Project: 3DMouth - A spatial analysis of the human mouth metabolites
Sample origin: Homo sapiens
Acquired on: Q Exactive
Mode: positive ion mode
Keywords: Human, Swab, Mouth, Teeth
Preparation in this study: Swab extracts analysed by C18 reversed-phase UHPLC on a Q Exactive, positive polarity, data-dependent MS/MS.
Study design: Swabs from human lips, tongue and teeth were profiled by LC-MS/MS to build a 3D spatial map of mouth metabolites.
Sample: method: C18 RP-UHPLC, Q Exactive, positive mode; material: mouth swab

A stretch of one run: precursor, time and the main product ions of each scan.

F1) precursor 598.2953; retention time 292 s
质荷比	相对强度
89.0602	1742
103.0770	1404
111.0457	1860
128.0708	2810
129.0912	10000
149.0710	4316
155.0703	7080
173.0808	1967
192.0768	2915
193.0972	2172
198.0762	1191
217.1070	4949
219.0801	2900
236.1070	1373
255.1341	1821
259.1078	1331
365.1705	2959
408.1769	2455

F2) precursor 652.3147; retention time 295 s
质荷比	相对强度
83.0497	938
101.0600	269
111.0443	2050
112.0476	675
127.0754	541
129.0547	333
155.0702	10000
156.0735	4792
157.0751	2035
158.0780	255
173.0808	2213
174.0841	1075
175.0861	542
217.1069	2258
218.1103	1428
219.1121	975
607.2861	363
652.3149	884

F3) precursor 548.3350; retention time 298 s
质荷比	相对强度
87.0446	299
89.0602	374
95.0163	424
103.0758	10000
104.0803	535
115.0756	365
133.0861	277
147.0472	1353
147.1015	2778
148.1049	266
159.1015	383
165.0577	233
181.0711	597
191.0733	597
207.0867	864
235.0998	333
251.1127	817
263.1127	340

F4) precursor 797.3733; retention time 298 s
质荷比	相对强度
83.0497	743
111.0443	2347
149.0710	1279
155.0703	10000
156.0736	931
173.0809	2220
193.0972	1824
213.1021	769
217.1071	2219
231.1128	1519
241.0970	826
259.1077	5161
260.1110	805
303.1338	1342
365.1704	975
433.2067	661
475.2066	597
797.3697	1098

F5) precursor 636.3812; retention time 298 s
质荷比	相对强度
87.0446	340
89.0602	462
95.0164	422
103.0758	10000
104.0791	591
115.0756	450
117.0912	364
133.0860	289
147.0472	1306
147.1015	2698
155.0703	307
159.1017	396
181.0709	334
191.0732	645
207.0867	536
235.0994	320
251.1129	573
263.1126	275

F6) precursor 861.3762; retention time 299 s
质荷比	相对强度
111.0443	2322
149.0710	3899
155.0702	10000
156.0736	906
173.0809	3010
175.0503	783
175.0866	1055
193.0971	3311
213.1021	1168
217.1070	4275
219.0763	4558
241.0968	811
259.1076	3901
261.1332	874
281.1132	800
323.1138	953
365.1705	2939
433.2067	1864

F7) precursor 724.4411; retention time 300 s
质荷比	相对强度
89.0611	1070
101.0601	2091
103.0758	10000
111.0444	980
123.0919	1731
133.0878	647
147.0472	1254
147.1015	2612
149.0730	1361
155.0703	5293
156.0737	780
173.0809	1793
217.1071	1779
273.0646	572
344.1302	1316
401.1464	698
402.1527	807
649.3036	560

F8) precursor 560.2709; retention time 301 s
质荷比	相对强度
83.0497	1124
89.0602	872
101.0602	598
103.0758	580
111.0443	3687
129.0548	1169
149.0710	1732
155.0702	10000
156.0736	878
173.0808	5049
193.0972	1279
199.0964	608
208.1017	1422
217.1069	4380
259.1078	1039
261.1335	775
365.1705	614
433.2072	855

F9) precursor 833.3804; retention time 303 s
质荷比	相对强度
83.0497	901
101.0602	646
111.0443	4275
127.0758	421
129.0547	1641
147.0652	443
155.0702	10000
156.0735	935
173.0809	3701
174.0838	358
175.0749	497
199.0968	361
217.1070	3088
218.1106	429
229.1067	1241
389.1800	609
433.2076	1006
833.3774	8213

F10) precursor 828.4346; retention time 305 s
质荷比	相对强度
101.0601	6299
103.0769	432
111.0444	1503
129.0561	440
155.0702	10000
156.0759	815
163.0989	429
173.0809	2253
178.1251	428
217.1069	3872
261.1336	815
317.1592	1302
389.1797	562
433.2066	3535
434.2102	872
533.2592	589
649.3054	1144
650.3058	534

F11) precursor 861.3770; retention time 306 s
质荷比	相对强度
107.0706	650
111.0443	2189
149.0709	3477
155.0702	10000
156.0736	808
173.0808	2384
175.0866	884
193.0971	2954
217.1069	3064
219.0763	4382
231.1125	789
241.0968	908
259.1075	2759
303.1335	877
365.1703	2827
366.1736	632
433.2067	1214
861.3757	702

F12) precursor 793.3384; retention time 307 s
质荷比	相对强度
89.0603	881
111.0444	1774
123.0918	4780
149.0710	10000
150.0745	882
155.0702	5933
173.0809	2272
193.0972	3411
213.1021	883
215.1179	1344
217.1070	3550
219.0764	3667
233.1283	1316
255.1337	1333
259.1076	3513
297.1346	2147
323.1143	1820
365.1706	2976

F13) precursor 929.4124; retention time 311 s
质荷比	相对强度
83.0497	683
107.0706	413
111.0443	1860
127.0754	417
155.0702	10000
156.0736	872
173.0809	2930
217.1070	3748
219.0763	4380
220.0796	518
261.1331	803
263.1023	445
281.1128	621
389.1805	703
433.2067	1725
434.2099	458
435.1742	467
649.3066	616

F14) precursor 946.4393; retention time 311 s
质荷比	相对强度
83.0497	509
107.0706	462
111.0443	1858
155.0702	10000
156.0736	840
173.0809	3059
217.1069	4192
218.1104	467
219.0763	4568
220.0796	582
261.1331	892
281.1128	795
389.1803	650
433.2067	2003
434.2105	506
435.1740	553
649.3062	852
929.4111	528

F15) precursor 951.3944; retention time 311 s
质荷比	相对强度
149.0728	82
151.0361	73
155.0722	228
173.0826	70
217.1104	81
219.0797	89
907.4075	189
908.4203	109
951.3943	10000

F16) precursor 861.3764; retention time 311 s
质荷比	相对强度
111.0443	2267
149.0709	3762
155.0702	10000
156.0736	919
173.0809	2788
175.0865	976
193.0971	2939
213.1021	806
217.1069	3857
219.0763	4407
231.1126	788
241.0969	764
259.1075	3638
261.1333	771
303.1335	769
323.1135	1000
365.1703	2476
433.2065	1625

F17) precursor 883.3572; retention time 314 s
质荷比	相对强度
83.0505	90
89.0612	94
111.0457	271
149.0709	254
155.0702	1326
173.0809	511
217.1068	462
219.0764	301
261.1330	124
389.1788	150
433.2084	203
558.2254	99
561.2643	102
709.3172	194
717.3010	106
735.2930	219
736.3107	95
883.3574	10000

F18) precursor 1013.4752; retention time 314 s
质荷比	相对强度
83.0506	724
87.0446	645
111.0443	1949
149.0709	588
155.0703	10000
156.0759	887
173.0809	2434
175.0507	529
193.0974	1281
213.1055	533
217.1070	2144
231.1128	883
251.0799	1439
259.1076	3206
285.1234	516
303.1344	1040
361.1170	1819
433.2060	834

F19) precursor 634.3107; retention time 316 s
质荷比	相对强度
83.0497	956
101.0602	750
111.0444	2991
129.0547	1407
149.0710	1161
155.0703	10000
156.0737	1486
173.0809	5845
174.0844	820
175.0503	1047
193.0608	1545
217.1071	3508
233.0920	5352
234.0953	770
251.1023	1658
309.1443	1887
367.1859	1106
389.1806	696

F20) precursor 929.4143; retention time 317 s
质荷比	相对强度
83.0506	604
111.0444	1919
127.0757	502
129.0549	537
155.0703	10000
156.0737	909
173.0809	3254
217.1071	3933
219.0764	4495
220.0802	542
261.1329	849
263.1027	510
281.1128	570
325.1398	476
389.1805	631
433.2072	1713
434.2101	481
649.3054	571

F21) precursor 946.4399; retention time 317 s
质荷比	相对强度
83.0497	548
111.0444	1830
123.0921	521
149.0730	935
155.0702	10000
156.0740	829
173.0810	2979
215.1179	898
217.1071	3672
219.0764	4109
233.1322	777
251.0845	520
259.1077	1046
261.1333	869
281.1127	525
389.1793	551
433.2068	1658
649.3056	782

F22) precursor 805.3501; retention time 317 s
质荷比	相对强度
89.0603	1410
107.0707	2439
111.0444	3406
149.0710	2102
155.0703	6406
173.0809	4443
175.0501	1428
189.1024	1219
193.0610	1083
193.0973	1617
217.1071	7212
219.0765	10000
233.0921	5239
259.1078	1305
261.1334	1147
281.1130	2405
339.1549	2317
365.1704	1150

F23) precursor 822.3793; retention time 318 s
质荷比	相对强度
89.0603	1388
107.0706	2583
111.0444	3291
149.0709	1979
155.0702	7173
173.0809	4099
175.0502	1343
189.1026	1329
193.0975	1904
217.1070	9077
219.0763	10000
220.0802	1396
233.0920	6943
237.0871	1310
281.1130	2808
339.1547	2751
365.1706	1285
467.2025	1592

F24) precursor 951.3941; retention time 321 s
质荷比	相对强度
155.0723	160
219.0798	58
473.2079	55
759.3502	68
777.3668	59
907.3983	176
908.4080	118
951.3937	10000

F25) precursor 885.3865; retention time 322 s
质荷比	相对强度
83.0497	663
111.0444	1704
129.0547	591
149.0710	502
155.0703	10000
156.0737	903
173.0809	3459
217.1070	3953
219.0764	4846
220.0798	529
261.1332	986
263.1028	532
281.1126	768
325.1391	649
389.1803	1272
433.2068	1396
435.1741	591
605.2800	555

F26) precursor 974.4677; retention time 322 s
质荷比	相对强度
83.0497	505
107.0706	469
111.0443	1719
129.0547	453
155.0702	10000
156.0736	875
173.0809	3127
217.1070	4087
219.0763	4683
220.0795	509
261.1331	1094
281.1129	839
325.1391	611
389.1802	669
433.2066	2211
435.1741	635
649.3063	1058
929.4131	551

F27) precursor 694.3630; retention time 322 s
质荷比	相对强度
83.0497	710
89.0602	456
101.0601	543
103.0757	1530
111.0443	1643
127.0771	407
129.0563	649
155.0702	10000
156.0760	862
173.0808	3645
217.1069	3250
389.1885	504
433.2162	483
605.2786	771
649.3062	3491
650.3117	556
677.3383	636
694.3634	600

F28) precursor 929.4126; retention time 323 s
质荷比	相对强度
83.0497	691
107.0705	412
111.0443	2141
127.0754	421
155.0701	10000
156.0735	852
173.0808	2788
217.1069	3296
218.1102	401
219.0762	4485
220.0795	595
261.1330	729
263.1024	416
281.1127	545
325.1389	596
389.1802	500
433.2064	1444
649.3061	486

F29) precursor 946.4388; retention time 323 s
质荷比	相对强度
83.0497	608
107.0706	513
111.0443	1945
155.0702	10000
156.0736	918
173.0808	2876
217.1069	4128
219.0763	4824
220.0795	583
261.1330	993
263.1023	462
281.1128	974
325.1390	696
389.1801	601
433.2066	2355
434.2099	540
435.1743	674
649.3059	1016

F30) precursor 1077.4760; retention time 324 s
质荷比	相对强度
83.0497	670
111.0443	2129
149.0709	2991
155.0701	10000
156.0735	778
173.0808	2805
175.0502	755
175.0867	858
193.0970	2581
213.1020	991
217.1068	3171
219.0762	3440
241.0968	677
259.1074	3235
261.1332	679
323.1133	708
365.1702	1708
433.2064	1071
